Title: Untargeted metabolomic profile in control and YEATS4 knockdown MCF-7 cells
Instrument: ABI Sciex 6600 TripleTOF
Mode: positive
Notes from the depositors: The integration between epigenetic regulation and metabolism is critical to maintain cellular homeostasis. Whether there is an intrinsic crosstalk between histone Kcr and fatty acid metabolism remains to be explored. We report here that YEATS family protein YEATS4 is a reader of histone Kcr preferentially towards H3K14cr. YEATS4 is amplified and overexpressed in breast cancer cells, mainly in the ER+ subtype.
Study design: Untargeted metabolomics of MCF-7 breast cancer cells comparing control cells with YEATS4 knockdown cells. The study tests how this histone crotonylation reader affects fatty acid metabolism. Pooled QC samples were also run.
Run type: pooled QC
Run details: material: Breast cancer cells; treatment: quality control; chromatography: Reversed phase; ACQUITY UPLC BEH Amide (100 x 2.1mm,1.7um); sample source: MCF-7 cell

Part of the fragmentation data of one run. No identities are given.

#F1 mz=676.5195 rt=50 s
86.099/14,184.081/1000,282.294/11,535.491/11,676.522/256

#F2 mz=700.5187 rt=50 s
86.103/23,104.105/23,125.001/23,146.987/235,184.079/954,311.276/23,413.218/23,495.461/70,517.444/150,535.475/35,641.440/343,676.511/351,698.361/23,700.516/1000

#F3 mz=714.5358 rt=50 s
60.079/28,86.099/28,123.120/28,142.034/28,146.991/42,184.077/217,212.226/28,280.272/28,531.453/70,573.510/1000,641.451/129,655.447/101,700.513/209,714.534/347

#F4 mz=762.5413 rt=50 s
86.099/21,125.005/23,184.079/1000,185.081/240,186.083/121,599.525/122,621.512/263,740.541/21

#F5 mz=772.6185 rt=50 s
86.099/19,184.081/883,621.523/19,762.625/81,772.616/1000

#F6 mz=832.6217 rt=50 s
86.099/10,184.081/591,800.644/8,832.623/1000

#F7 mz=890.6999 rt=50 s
184.081/382,832.619/1000,890.704/358

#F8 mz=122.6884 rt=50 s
53.041/91,78.037/337,79.045/12,80.052/1000,96.048/20,106.031/14

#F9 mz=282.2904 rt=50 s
50.017/16,52.019/16,53.039/60,55.055/16,56.052/12,57.070/12,78.037/295,79.043/21,80.052/1000,96.045/27,106.028/16,107.087/16,123.059/181,282.289/21

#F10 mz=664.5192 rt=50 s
75.042/18,86.103/18,95.068/18,104.111/18,125.000/18,126.113/18,136.108/18,159.802/18,180.852/18,183.011/18,184.077/1000,185.860/18,523.481/109,664.513/324

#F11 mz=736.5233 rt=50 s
44.052/12,56.051/12,71.072/12,125.003/19,184.079/447,185.079/127,186.087/94,187.089/25,267.221/19,311.271/67,361.279/19,452.305/19,595.496/1000,664.531/31

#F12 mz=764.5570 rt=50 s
44.050/11,184.081/58,339.303/38,359.265/10,601.526/42,623.525/1000,742.581/15,764.567/39

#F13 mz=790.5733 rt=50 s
184.081/76,339.295/21,354.288/10,623.532/182,649.545/1000,790.579/81

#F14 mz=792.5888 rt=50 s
184.079/491,356.314/12,649.542/424,650.538/31,651.560/1000,790.607/40,792.592/525

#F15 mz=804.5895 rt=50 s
86.097/16,184.079/744,621.509/10,653.588/21,663.557/10,745.506/18,794.615/77,804.590/1000

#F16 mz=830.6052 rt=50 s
86.100/16,107.999/10,146.984/10,150.110/10,184.079/579,211.104/10,257.175/10,621.509/16,647.537/16,732.566/16,745.498/32,771.511/61,804.594/611,830.605/1000

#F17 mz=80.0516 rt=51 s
40.054/148,41.947/148,42.956/148,45.906/148,48.971/148,49.940/148,51.000/173,52.903/148,53.043/346,54.001/148,55.968/148,56.078/148,57.966/148,80.051/1000

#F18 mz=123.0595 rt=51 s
53.040/129,78.036/400,79.043/11,80.052/1000,96.046/23,106.031/16,123.059/128

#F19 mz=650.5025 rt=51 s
50.020/11,51.024/18,52.019/24,53.038/93,78.036/420,79.045/11,80.052/1000,96.046/20,105.049/14,106.031/31,123.058/147,184.077/183

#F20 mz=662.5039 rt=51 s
109.103/44,161.920/22,172.122/22,184.079/169,186.069/22,190.146/22,198.238/22,203.797/22,233.771/22,242.161/22,390.652/44,465.185/44,521.473/1000,650.556/88

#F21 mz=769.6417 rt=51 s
44.050/28,86.100/28,104.109/28,123.118/28,125.000/28,171.833/28,184.079/1000,185.078/146,342.320/57,521.470/140,626.539/71,627.546/92,628.560/639,710.509/57

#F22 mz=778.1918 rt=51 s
86.097/21,184.081/1000,628.553/67,637.545/71,719.498/17,769.607/95

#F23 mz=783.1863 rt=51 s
86.097/19,125.003/12,184.079/1000,185.085/68,778.565/27

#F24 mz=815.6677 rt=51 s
184.077/565,185.085/57,600.520/13,674.546/13,724.505/21,782.602/134,783.609/1000,815.670/221

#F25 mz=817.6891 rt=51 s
61.010/207,86.097/103,104.111/103,107.941/103,108.854/103,165.209/103,184.081/517,185.087/310,186.087/103,210.123/103,226.057/207,676.566/517,800.612/207,815.646/1000

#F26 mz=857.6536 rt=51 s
86.099/131,119.896/66,152.064/66,184.075/663,185.081/131,198.093/66,208.857/66,220.052/66,249.911/66,677.571/197,724.944/131,798.550/197,818.603/1000,839.604/131

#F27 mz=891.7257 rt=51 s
59.049/21,84.948/21,125.003/21,125.949/21,167.891/21,183.098/21,184.075/345,185.083/63,186.081/42,188.904/21,201.081/21,374.103/42,857.634/183,891.719/1000

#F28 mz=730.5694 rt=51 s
184.079/1000,730.568/576

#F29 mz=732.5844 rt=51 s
184.079/1000,730.568/44,732.583/653

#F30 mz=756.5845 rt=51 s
86.099/13,184.081/983,746.601/158,756.584/1000

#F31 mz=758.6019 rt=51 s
184.081/1000,756.588/12,758.603/917

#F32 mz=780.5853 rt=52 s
86.099/13,184.079/964,758.603/986,780.588/1000

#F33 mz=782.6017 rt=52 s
86.098/8,184.081/708,780.588/82,782.603/1000

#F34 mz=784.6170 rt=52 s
184.079/710,185.080/15,782.603/222,784.617/1000

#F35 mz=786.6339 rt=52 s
86.099/7,184.081/621,185.082/6,784.617/65,786.634/1000

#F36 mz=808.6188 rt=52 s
86.098/7,184.081/578,786.630/94,808.619/1000

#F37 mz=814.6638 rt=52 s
184.079/264,808.623/1000,814.672/91

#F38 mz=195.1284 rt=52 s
45.035/1000,81.868/33,82.007/33,83.984/33,85.019/33,89.065/257,108.930/38,112.945/33,114.128/33,116.141/33,118.068/33,120.027/33,181.821/38,190.030/38

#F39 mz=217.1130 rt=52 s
41.997/500,45.037/500,55.056/1000,57.061/500,83.055/500,89.059/500,101.061/500,111.047/500,126.074/500,130.069/500,156.099/500,160.066/500,167.073/1000,172.896/500

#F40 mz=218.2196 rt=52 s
41.041/135,42.034/135,43.055/404,44.048/135,57.072/404,58.069/135,60.044/135,70.070/404,71.088/539,88.077/907,102.092/404,106.089/539,200.208/539,218.220/1000

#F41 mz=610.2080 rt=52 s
40.970/100,70.068/50,73.049/150,92.956/50,111.847/50,144.087/50,147.071/100,221.090/438,281.059/200,326.984/100,355.083/1000,400.989/100,415.058/150,489.070/100

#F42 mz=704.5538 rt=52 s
184.081/1000,704.555/515

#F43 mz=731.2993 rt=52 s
86.098/11,184.079/1000,185.082/75,704.552/196

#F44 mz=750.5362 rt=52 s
184.081/596,185.084/113,609.509/28,730.579/28,731.575/1000

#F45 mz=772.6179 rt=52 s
86.096/11,184.081/826,772.618/1000

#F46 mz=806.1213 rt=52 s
86.098/12,184.079/1000,772.622/249

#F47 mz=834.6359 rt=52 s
86.100/9,184.081/427,806.602/93,834.637/1000

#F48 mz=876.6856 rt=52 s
184.079/216,834.637/1000,876.677/51

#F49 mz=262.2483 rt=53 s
57.071/274,58.066/137,70.065/274,71.093/137,72.083/137,84.056/137,86.100/274,88.078/274,88.945/137,102.096/274,112.951/137,123.101/137,131.838/137,200.210/1000

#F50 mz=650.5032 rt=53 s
98.989/32,100.898/32,121.095/32,123.092/32,125.002/63,144.023/32,159.084/32,167.952/32,184.083/1000,184.217/32,185.076/32,200.210/63,220.086/32,650.503/494

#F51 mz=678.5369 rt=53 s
86.097/12,184.081/1000,678.534/360

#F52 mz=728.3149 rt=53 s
44.051/17,71.022/17,86.096/42,146.986/25,184.081/1000,185.080/17,406.161/17,523.494/17,545.490/17,562.528/25,587.536/58,669.475/47,703.548/46,704.548/25

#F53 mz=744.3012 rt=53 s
86.097/15,184.079/1000,603.555/84,728.567/20

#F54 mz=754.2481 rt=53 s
86.099/29,125.003/11,184.081/1000,571.480/13,603.559/18,613.533/27,695.490/50,744.582/168

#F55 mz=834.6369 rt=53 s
86.099/5,184.081/396,185.080/10,754.575/21,834.632/1000

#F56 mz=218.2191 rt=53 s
41.040/189,42.033/53,43.056/347,44.050/202,57.071/380,70.068/561,71.086/257,88.078/1000,102.092/164,106.089/382,156.178/53,174.192/69,200.206/637,218.220/941

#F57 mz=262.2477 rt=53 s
41.042/31,43.057/31,45.035/31,57.070/61,58.068/31,70.067/521,71.089/82,88.078/380,102.096/277,146.118/47,156.178/47,200.206/1000,244.241/77,262.248/336

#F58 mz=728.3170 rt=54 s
86.096/14,146.987/10,184.079/1000,523.488/10,545.480/17,587.522/48,669.461/39

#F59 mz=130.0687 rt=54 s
40.946/32,41.059/32,41.990/32,42.969/32,44.049/37,45.986/32,53.041/37,54.940/32,56.056/37,77.042/242,103.058/185,122.981/37,128.051/74,130.071/1000

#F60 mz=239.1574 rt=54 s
43.018/247,45.035/1000,53.040/124,61.996/124,67.054/124,89.061/371,108.055/124,121.064/124,128.051/247,130.064/124,137.087/124,145.021/124,151.088/124,157.974/124

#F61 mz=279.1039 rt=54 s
41.039/12,57.071/120,121.033/58,149.027/1000,201.054/111,279.107/99

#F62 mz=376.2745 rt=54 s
57.076/214,65.039/214,92.942/107,104.076/107,121.002/107,149.027/1000,167.199/107,171.992/107,183.803/107,201.058/214,202.969/107,279.100/214,292.217/321,302.192/214

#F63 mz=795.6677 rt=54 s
86.099/27,104.114/18,125.000/18,149.180/18,172.878/18,184.081/1000,185.080/125,341.284/18,376.268/27,387.299/18,409.010/18,652.562/18,654.578/256,793.148/27

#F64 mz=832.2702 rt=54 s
86.099/12,184.079/1000,795.599/38

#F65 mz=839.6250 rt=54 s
125.008/15,184.079/494,185.080/52,186.085/38,279.724/15,306.849/15,339.309/23,340.306/23,385.282/15,386.292/30,581.675/15,718.553/15,780.544/30,832.624/1000

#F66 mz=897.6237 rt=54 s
175.184/87,175.828/87,178.011/87,184.085/261,185.080/174,186.087/87,189.200/87,297.267/174,612.392/174,621.422/174,839.663/1000,842.618/174,857.636/174,879.654/261

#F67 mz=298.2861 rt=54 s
41.037/220,56.050/330,67.056/696,69.074/330,79.055/330,81.073/440,83.089/330,93.076/440,95.088/330,223.941/330,225.893/330,250.263/550,262.267/330,280.279/1000

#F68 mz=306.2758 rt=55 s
45.038/88,57.072/88,70.068/88,73.067/88,89.063/177,102.090/177,132.106/177,146.123/177,156.183/265,200.210/353,214.223/177,244.237/1000,288.121/177,288.269/265

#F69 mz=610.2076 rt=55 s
73.053/35,147.071/108,184.079/35,221.090/250,244.237/53,267.013/89,281.066/176,299.070/53,355.088/1000,401.000/71,415.052/219,489.082/53,577.142/53,610.203/116

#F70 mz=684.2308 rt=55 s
147.066/95,184.081/142,221.090/236,223.069/95,251.220/95,267.013/95,281.056/142,295.119/142,312.021/95,341.030/236,355.083/944,429.104/1000,445.143/95,684.232/327

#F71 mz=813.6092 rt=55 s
86.100/21,96.904/21,125.000/21,150.891/10,154.968/10,184.079/1000,185.082/160,186.081/63,187.083/21,313.285/21,402.925/21,672.541/21,754.525/42,756.603/21

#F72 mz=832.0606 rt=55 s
86.099/15,125.008/10,184.079/1000,185.087/10,355.080/21,412.248/10,503.134/10,577.169/10,648.530/10,682.553/10,772.532/15,773.571/10,813.646/79,815.234/10

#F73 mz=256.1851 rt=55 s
43.020/16,45.035/1000,73.067/16,89.061/917,112.058/16,133.088/97,183.087/16

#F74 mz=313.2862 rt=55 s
41.030/250,43.056/250,45.031/250,54.068/250,54.945/250,57.071/500,60.994/250,67.056/500,71.087/250,83.086/250,89.061/1000,91.054/500,256.191/500,276.086/500

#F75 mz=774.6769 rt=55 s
125.003/10,184.079/1000,185.084/65,186.083/17,756.592/15

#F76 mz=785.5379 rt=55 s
86.100/12,125.003/13,184.079/1000,185.084/122,186.087/13,774.631/22

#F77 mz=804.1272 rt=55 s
184.079/1000,185.082/19,745.511/15,785.622/472

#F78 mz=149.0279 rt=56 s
41.923/78,44.031/67,45.036/67,46.979/67,50.018/78,52.908/67,54.047/67,56.958/78,65.039/1000,93.038/235,107.843/78,121.035/313,130.938/157,149.027/78

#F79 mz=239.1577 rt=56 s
44.900/74,45.033/1000,55.063/37,65.036/37,70.067/37,74.064/37,84.083/37,89.062/292,95.082/37,121.069/37,136.010/37,188.207/37,189.233/37,197.157/37

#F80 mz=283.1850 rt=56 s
45.034/1000,55.056/500,81.073/1000,89.067/500,113.027/500,114.959/500,121.101/500,122.071/500,144.124/500,162.129/500,179.897/428,180.012/428,221.747/500,253.275/500

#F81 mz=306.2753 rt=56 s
43.006/138,57.038/138,70.067/275,107.061/138,124.907/138,132.106/275,146.089/138,151.167/138,158.915/138,170.187/138,200.208/551,244.241/925,288.124/275,306.276/1000

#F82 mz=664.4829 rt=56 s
66.011/62,86.100/31,89.061/31,106.985/31,125.006/62,143.959/31,184.081/1000,244.234/31,244.907/31,520.666/62,523.485/62,552.358/62,608.420/123,647.464/62

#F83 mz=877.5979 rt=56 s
47.982/174,179.065/174,184.076/694,194.939/174,208.945/174,232.128/174,312.808/174,331.045/347,358.795/174,523.498/347,664.518/521,847.656/347,859.567/347,877.609/1000

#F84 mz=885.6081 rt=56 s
86.104/214,144.975/107,150.195/107,158.082/107,170.875/107,171.196/107,175.806/107,184.079/1000,185.080/214,216.984/214,385.293/214,826.585/214,867.616/214,877.659/321

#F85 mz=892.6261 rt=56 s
148.160/114,160.801/114,184.079/1000,185.095/114,220.979/114,289.858/114,291.996/114,294.239/114,307.997/114,317.060/114,327.098/114,357.406/228,398.278/114,885.658/342

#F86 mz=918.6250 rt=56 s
184.077/750,228.779/250,229.749/250,255.946/250,274.158/250,287.294/250,306.303/250,317.897/250,319.324/250,325.720/250,327.978/250,439.961/250,892.674/1000,900.568/500

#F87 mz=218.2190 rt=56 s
41.040/142,43.054/284,45.033/213,57.070/142,58.067/142,70.065/439,71.090/142,81.070/142,88.079/1000,101.936/142,102.093/355,106.089/510,200.210/355,218.222/625

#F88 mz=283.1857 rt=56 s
41.925/500,45.037/1000,45.924/500,46.899/500,52.976/500,55.055/500,56.049/1000,66.883/1000,67.054/1000,80.904/500,81.070/500,89.063/1000,114.967/1000,265.282/1000

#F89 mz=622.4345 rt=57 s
109.105/400,133.106/200,145.089/200,153.826/200,158.169/200,159.114/200,169.103/200,170.847/200,173.099/200,177.869/200,184.077/1000,184.891/200,207.046/400,445.944/400

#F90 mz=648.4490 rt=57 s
140.146/42,140.896/42,142.031/42,157.057/42,159.966/42,172.988/42,184.081/1000,185.943/42,345.775/84,462.691/84,507.465/84,622.523/84,630.638/84,648.447/317

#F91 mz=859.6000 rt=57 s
158.204/70,160.831/70,168.130/70,183.101/70,184.081/1000,185.070/70,187.197/70,192.089/70,206.874/70,345.707/140,648.419/140,713.848/140,779.579/140,800.546/209
